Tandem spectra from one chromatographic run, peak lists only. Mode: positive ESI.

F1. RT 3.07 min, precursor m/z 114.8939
picco 69.0698: 58
picco 72.0807: 54
picco 79.0540: 100
picco 88.9728: 29
picco 96.0808: 54
picco 103.8886: 25

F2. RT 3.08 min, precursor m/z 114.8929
picco 69.0697: 49
picco 72.0806: 72
picco 74.0963: 33
picco 79.0541: 100
picco 96.0807: 66
picco 98.9618: 34
picco 110.1385: 28
picco 114.8928: 33

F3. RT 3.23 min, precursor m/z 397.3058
picco 85.9833: 5
picco 112.8955: 14
picco 114.8928: 6
picco 140.1430: 29
picco 152.0610: 5
picco 258.1696: 7
picco 321.1283: 5
picco 397.3052: 100

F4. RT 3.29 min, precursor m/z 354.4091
picco 68.8924: 5
picco 91.1270: 4
picco 96.9215: 7
picco 112.8955: 13
picco 161.9036: 5
picco 166.0393: 5
picco 354.4084: 100

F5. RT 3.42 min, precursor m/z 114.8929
picco 52.0812: 27
picco 54.9247: 30
picco 74.0962: 30
picco 79.0541: 100
picco 96.0806: 82

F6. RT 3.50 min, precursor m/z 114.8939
picco 68.0494: 26
picco 69.0698: 58
picco 72.0807: 56
picco 79.0541: 100
picco 80.0577: 28
picco 85.1153: 28
picco 96.0808: 68

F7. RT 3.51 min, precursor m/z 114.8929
picco 69.0698: 49
picco 72.0806: 70
picco 74.0962: 46
picco 79.0541: 100
picco 81.0688: 31
picco 81.0852: 29
picco 96.0806: 61
picco 99.0758: 30

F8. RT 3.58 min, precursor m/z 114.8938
picco 57.9456: 38
picco 72.0807: 100
picco 74.0963: 51
picco 79.0542: 95
picco 96.0806: 61
picco 100.0872: 39
picco 114.8926: 44

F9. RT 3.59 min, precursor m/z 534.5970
picco 112.8955: 10
picco 114.8932: 4
picco 148.8121: 6
picco 148.8202: 8
picco 148.8276: 5
picco 239.7973: 4
picco 276.1949: 4
picco 284.3314: 5
picco 407.4737: 5
picco 534.5961: 100

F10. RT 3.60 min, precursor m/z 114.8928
picco 69.0697: 40
picco 72.0807: 76
picco 74.0963: 49
picco 79.0540: 89
picco 96.0806: 100
picco 103.9033: 31

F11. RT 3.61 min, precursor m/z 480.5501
picco 104.9089: 2
picco 112.8956: 15
picco 114.8928: 9
picco 212.8437: 2
picco 220.1193: 2
picco 287.7403: 2
picco 363.9186: 2
picco 480.5491: 100

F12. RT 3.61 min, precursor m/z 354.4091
picco 50.0322: 5
picco 69.0255: 5
picco 112.8956: 17
picco 114.8923: 5
picco 138.0700: 5
picco 182.0836: 5
picco 263.7798: 5
picco 308.3781: 6
picco 349.6797: 5
picco 354.4083: 100

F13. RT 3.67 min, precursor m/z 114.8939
picco 65.0819: 26
picco 72.0806: 100
picco 74.0963: 53
picco 79.0541: 100
picco 96.0807: 57

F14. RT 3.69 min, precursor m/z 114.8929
picco 62.0342: 35
picco 72.0806: 100
picco 76.9651: 31
picco 79.0540: 92
picco 96.0807: 77

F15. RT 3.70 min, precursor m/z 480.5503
picco 82.8877: 2
picco 83.0538: 2
picco 112.8955: 16
picco 114.8928: 8
picco 163.8109: 2
picco 256.2985: 3
picco 394.7636: 2
picco 409.4390: 2
picco 452.0300: 2
picco 480.5490: 100

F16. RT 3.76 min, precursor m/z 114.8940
picco 69.0018: 31
picco 69.0700: 35
picco 72.0807: 78
picco 79.0541: 100
picco 96.0806: 70

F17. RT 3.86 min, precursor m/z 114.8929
picco 59.0499: 27
picco 72.0807: 69
picco 73.8948: 30
picco 74.0962: 35
picco 79.0541: 100
picco 96.0807: 55

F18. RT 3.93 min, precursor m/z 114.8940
picco 52.9035: 29
picco 66.0547: 36
picco 69.0696: 50
picco 72.0807: 65
picco 79.0540: 100
picco 96.0806: 63

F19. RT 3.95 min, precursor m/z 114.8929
picco 50.9355: 34
picco 59.8946: 38
picco 65.0315: 31
picco 69.0698: 59
picco 70.0651: 38
picco 72.0807: 83
picco 79.0541: 100
picco 96.0807: 83

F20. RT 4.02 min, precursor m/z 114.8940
picco 58.0646: 31
picco 68.9041: 30
picco 72.0806: 50
picco 79.0541: 100
picco 87.9357: 33
picco 89.0538: 35
picco 92.0628: 40
picco 96.0807: 85

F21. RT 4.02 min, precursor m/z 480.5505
picco 77.0330: 2
picco 112.8957: 14
picco 114.8927: 10
picco 116.9580: 2
picco 124.1501: 2
picco 133.9616: 2
picco 233.1592: 2
picco 389.7149: 2
picco 450.2798: 2
picco 480.5492: 100

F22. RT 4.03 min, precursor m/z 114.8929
picco 55.9845: 29
picco 72.0807: 68
picco 79.0540: 100
picco 96.0806: 70

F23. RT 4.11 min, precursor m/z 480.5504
picco 53.0777: 3
picco 112.8958: 19
picco 114.8925: 10
picco 172.8046: 2
picco 256.2971: 3
picco 320.1848: 3
picco 480.5492: 100

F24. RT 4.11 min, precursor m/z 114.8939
picco 65.0168: 38
picco 69.0698: 38
picco 72.0807: 71
picco 74.0963: 37
picco 79.0541: 100
picco 96.0807: 50
picco 104.8578: 30

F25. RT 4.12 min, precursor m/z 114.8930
picco 69.0697: 36
picco 72.0806: 46
picco 79.0542: 100
picco 96.0807: 59

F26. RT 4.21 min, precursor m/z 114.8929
picco 53.9921: 27
picco 69.0699: 45
picco 72.0806: 93
picco 73.0873: 25
picco 79.0541: 100
picco 86.0078: 26
picco 96.0807: 56

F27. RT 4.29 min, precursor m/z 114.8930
picco 60.9269: 34
picco 65.0553: 35
picco 69.0698: 70
picco 72.0807: 68
picco 74.0601: 34
picco 79.0541: 100
picco 86.8950: 27
picco 96.0807: 72

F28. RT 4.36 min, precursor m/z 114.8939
picco 69.0699: 41
picco 72.0806: 98
picco 74.0963: 46
picco 79.0541: 93
picco 96.0806: 100

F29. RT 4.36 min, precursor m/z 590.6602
picco 66.0715: 2
picco 111.9948: 3
picco 112.8954: 8
picco 136.8979: 3
picco 208.1543: 3
picco 290.2409: 3
picco 357.9902: 3
picco 366.1512: 3
picco 454.4182: 3
picco 590.6585: 100

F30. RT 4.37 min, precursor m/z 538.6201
picco 93.0224: 3
picco 111.0138: 2
picco 112.8956: 11
picco 114.8928: 2
picco 285.3349: 2
picco 380.0128: 2
picco 466.4447: 3
picco 538.6187: 100

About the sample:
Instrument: Thermo Fusion
Run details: material: metabolite standards; run type: standard; method: positive ion mode
Data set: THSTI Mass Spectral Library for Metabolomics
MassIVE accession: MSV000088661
